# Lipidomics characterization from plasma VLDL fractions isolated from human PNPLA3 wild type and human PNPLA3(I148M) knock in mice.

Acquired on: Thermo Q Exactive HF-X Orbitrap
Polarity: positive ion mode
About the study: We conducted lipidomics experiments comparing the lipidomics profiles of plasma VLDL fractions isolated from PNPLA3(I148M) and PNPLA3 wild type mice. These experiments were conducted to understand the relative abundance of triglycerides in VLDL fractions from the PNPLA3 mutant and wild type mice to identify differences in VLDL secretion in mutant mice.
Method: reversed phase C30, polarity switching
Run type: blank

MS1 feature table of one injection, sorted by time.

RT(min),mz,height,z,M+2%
20.95,540.4472,3.2e5,-,-
20.95,898.9474,3.1e5,-,-
20.95,739.5713,3.0e5,-,-
20.97,568.5482,5.6e5,-,-
20.97,315.1774,4.0e5,-,-
20.97,658.6689,3.6e5,-,-
20.97,772.6754,3.6e5,-,-
20.97,583.5676,3.1e5,-,-
20.97,855.7874,2.8e5,-,-
20.97,215.1254,2.7e5,-,-
20.97,855.8631,2.6e5,-,-
20.98,209.1535,4.7e5,-,-
20.98,1096.1083,4.5e5,-,-
20.98,967.9843,4.5e5,-,-
20.98,297.1217,4.0e5,-,-
20.98,635.6374,3.1e5,-,-
20.98,243.1451,3.0e5,-,-
21.00,527.4349,3.8e5,-,-
21.00,996.0158,3.7e5,-,-
21.00,831.8561,3.5e5,-,-
21.00,686.6557,3.5e5,-,-
21.00,1037.0932,3.4e5,-,-
21.00,268.1759,2.4e5,-,-
21.01,406.3104,4.5e5,-,-
21.01,860.7660,4.4e5,-,-
21.01,985.9960,4.2e5,-,-
21.01,761.6924,4.1e5,-,-
21.01,267.2177,3.6e5,-,-
21.01,980.0183,3.3e5,-,-
21.01,207.1601,3.1e5,-,-
21.01,224.1756,2.8e5,-,-
21.03,1022.1029,3.6e5,-,-
21.03,611.5988,3.3e5,-,-
21.03,338.2172,3.1e5,-,-
21.03,212.1492,2.9e5,-,-
21.04,231.1450,3.9e5,-,-
21.04,605.5779,3.9e5,-,-
21.04,392.3133,3.6e5,-,-
21.04,843.8907,3.5e5,-,-
21.05,336.3257,4.6e5,-,-
21.05,938.9479,4.0e5,-,-
21.05,277.1406,3.9e5,-,-
21.05,604.6216,3.9e5,-,-
21.05,1024.0488,3.9e5,-,-
21.05,722.5888,3.9e5,-,-
21.05,730.6843,3.6e5,-,-
21.05,844.8498,3.4e5,-,-
21.05,556.4421,3.2e5,-,-
21.05,600.4683,2.5e5,-,-
21.07,664.6442,4.4e5,-,-
21.07,409.2546,3.6e5,-,-
21.07,915.9474,3.6e5,-,-
21.07,532.5282,3.2e5,-,-
21.07,451.4510,2.7e5,-,-
21.08,1014.9971,4.7e5,-,-
21.08,943.9173,3.8e5,-,-
21.10,1029.0142,4.1e5,-,-
21.10,755.6769,3.8e5,-,-
21.10,567.4918,3.8e5,-,-
21.10,998.0360,3.5e5,-,-
21.10,773.7299,3.4e5,-,-
21.11,950.9842,4.5e5,-,-
21.11,213.0981,3.1e5,-,-
21.11,285.1671,3.0e5,-,-
21.13,986.8874,5.4e5,-,-
21.13,256.1754,3.7e5,-,-
21.13,226.0990,3.6e5,-,-
21.13,228.2320,3.5e5,-,-
21.13,769.7903,3.5e5,-,-
21.14,939.0116,4.1e5,-,-
21.16,883.8918,4.1e5,-,-
21.16,282.1171,3.4e5,-,-
21.16,479.4821,3.0e5,-,-
21.16,226.1742,2.7e5,-,-
21.17,376.3183,4.0e5,-,-
21.17,899.8931,3.7e5,-,-
21.17,301.1615,2.9e5,-,-
21.17,910.9809,2.8e5,-,-
21.17,299.1098,2.6e5,-,-
21.18,270.2425,5.4e5,-,-
21.18,333.1880,3.9e5,-,-
21.18,756.7787,3.7e5,-,-
21.18,269.1720,3.1e5,-,-
21.18,230.1238,2.7e5,-,-
21.20,791.6894,5.3e5,-,-
21.20,911.9234,3.7e5,-,-
21.20,551.2405,3.7e5,-,-
21.20,243.1450,3.4e5,-,-
21.20,224.8120,3.4e5,-,-
21.20,231.0933,2.8e5,-,-
21.20,453.4667,2.8e5,-,-
21.21,510.4779,4.2e5,-,-
21.21,980.0191,4.1e5,-,-
21.21,550.5399,3.4e5,-,-
21.21,759.7960,3.2e5,-,-
21.21,1112.1059,3.2e5,-,-
21.21,371.1015,3.0e5,-,-
21.21,451.4511,3.0e5,-,-
21.24,639.6301,4.4e5,-,-
21.24,214.1298,3.2e5,-,-
